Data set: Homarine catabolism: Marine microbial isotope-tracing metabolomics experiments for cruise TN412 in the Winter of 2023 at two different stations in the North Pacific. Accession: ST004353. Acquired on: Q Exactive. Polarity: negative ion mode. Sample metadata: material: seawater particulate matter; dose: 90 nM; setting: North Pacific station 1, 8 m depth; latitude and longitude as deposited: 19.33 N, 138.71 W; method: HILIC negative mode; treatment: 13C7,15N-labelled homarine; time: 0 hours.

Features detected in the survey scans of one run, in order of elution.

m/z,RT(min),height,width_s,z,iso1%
120.988,20.89,2.7e4,7,-,-
61.017,20.90,8.4e4,7,-,-
140.965,20.90,3.9e4,23,-,-
220.936,20.90,2.7e4,42,-,-
172.062,20.92,3.1e4,7,-,-
66.009,20.94,8.2e4,26,-,-
69.008,20.94,4.8e4,5,-,-
88.987,20.94,2.0e4,10,-,-
122.035,20.95,1.2e5,4,-,-
67.029,20.95,4.3e4,12,-,-
140.046,20.95,3.8e4,24,-,-
143.915,20.97,2.5e4,11,-,-
123.019,20.98,3.3e4,8,-,-
141.001,21.01,8.2e4,8,-,-
256.891,21.01,2.6e4,18,-,-
61.027,21.03,7.8e4,12,-,-
186.933,21.03,6.8e4,114,-,-
98.966,21.03,4.0e4,72,-,-
211.278,21.03,3.1e4,10,-,-
78.918,21.03,3.0e4,24,-,-
226.927,21.05,2.9e4,15,-,-
87.019,21.06,3.1e4,15,-,-
152.046,21.08,2.8e4,7,-,-
169.098,21.09,4.3e4,77,-,-
234.945,21.09,3.8e4,55,-,-
148.112,21.09,3.4e4,19,-,-
184.938,21.13,1.8e5,135,-,-
95.979,21.13,3.1e4,6,-,-
314.886,21.13,2.4e4,9,-,-
165.040,21.14,2.1e4,10,-,-
61.017,21.16,5.8e4,15,-,-
208.953,21.17,2.3e4,11,-,-
133.040,21.19,4.2e4,16,-,-
187.062,21.19,3.9e4,64,-,-
78.958,21.19,3.4e4,15,-,-
157.011,21.21,4.7e4,52,-,-
149.046,21.21,4.4e4,52,-,-
89.013,21.21,4.4e4,11,-,-
227.058,21.21,3.0e4,10,-,-
161.082,21.21,2.6e4,6,-,-
150.030,21.22,3.8e4,13,-,-
254.944,21.22,2.8e4,11,-,-
103.998,21.22,2.2e4,14,-,-
177.078,21.24,4.9e4,28,-,-
127.050,21.24,2.9e4,10,-,-
122.035,21.25,1.8e5,10,-,-
131.035,21.25,1.3e5,6,-,-
175.062,21.25,7.7e4,10,-,-
108.019,21.25,6.9e4,17,-,-
146.072,21.25,5.8e4,11,-,-
172.062,21.25,3.9e4,6,-,-
190.073,21.25,3.7e4,6,-,-
143.071,21.25,3.2e4,30,-,-
173.083,21.25,3.0e4,14,-,-
151.039,21.25,2.7e4,8,-,-
123.754,21.25,2.6e4,21,-,-
178.062,21.25,2.5e4,14,-,-
191.057,21.25,2.4e4,7,-,-
179.057,21.25,2.1e4,10,-,-
61.027,21.27,6.4e4,11,-,-
166.062,21.27,4.6e4,14,-,-
107.037,21.27,3.7e4,10,-,-
135.055,21.27,3.2e4,15,-,-
144.975,21.27,3.1e4,25,-,-
109.941,21.28,9.8e4,71,-,-
160.051,21.28,4.4e4,12,-,-
224.930,21.28,3.5e4,10,-,-
96.056,21.28,3.5e4,14,-,-
164.046,21.30,4.8e4,29,-,-
228.940,21.30,4.3e4,30,-,-
202.073,21.30,2.8e4,17,-,-
91.039,21.30,2.7e4,5,-,-
151.051,21.30,2.3e4,8,-,-
138.940,21.33,2.8e4,9,-,-
262.908,21.35,3.7e4,31,-,-
99.044,21.35,3.1e4,7,-,-
164.983,21.36,3.5e4,53,-,-
214.081,21.38,1.1e5,38,-,-
61.036,21.38,7.2e4,26,-,-
61.017,21.38,6.8e4,19,-,-
276.901,21.38,3.4e4,7,-,-
156.939,21.38,3.0e4,11,-,-
103.039,21.38,2.2e4,9,-,-
111.936,21.40,4.2e4,88,-,-
196.935,21.40,2.7e4,6,-,-
116.079,21.40,2.0e4,9,-,-
146.024,21.41,3.4e4,36,-,-
148.112,21.41,3.3e4,13,-,-
260.937,21.41,2.6e4,16,-,-
123.754,21.48,1.9e4,11,-,-
122.035,21.49,9.5e4,11,-,-
61.004,21.49,4.2e4,13,-,-
97.040,21.56,8.5e4,24,-,-
237.124,21.56,4.1e4,23,-,-
198.954,21.56,3.9e4,31,-,-
328.925,21.56,3.7e4,34,-,-
262.908,21.56,3.3e4,10,-,-
72.992,21.56,3.2e4,8,-,-
61.998,21.57,9.9e4,72,-,-
152.046,21.57,5.4e4,13,-,-
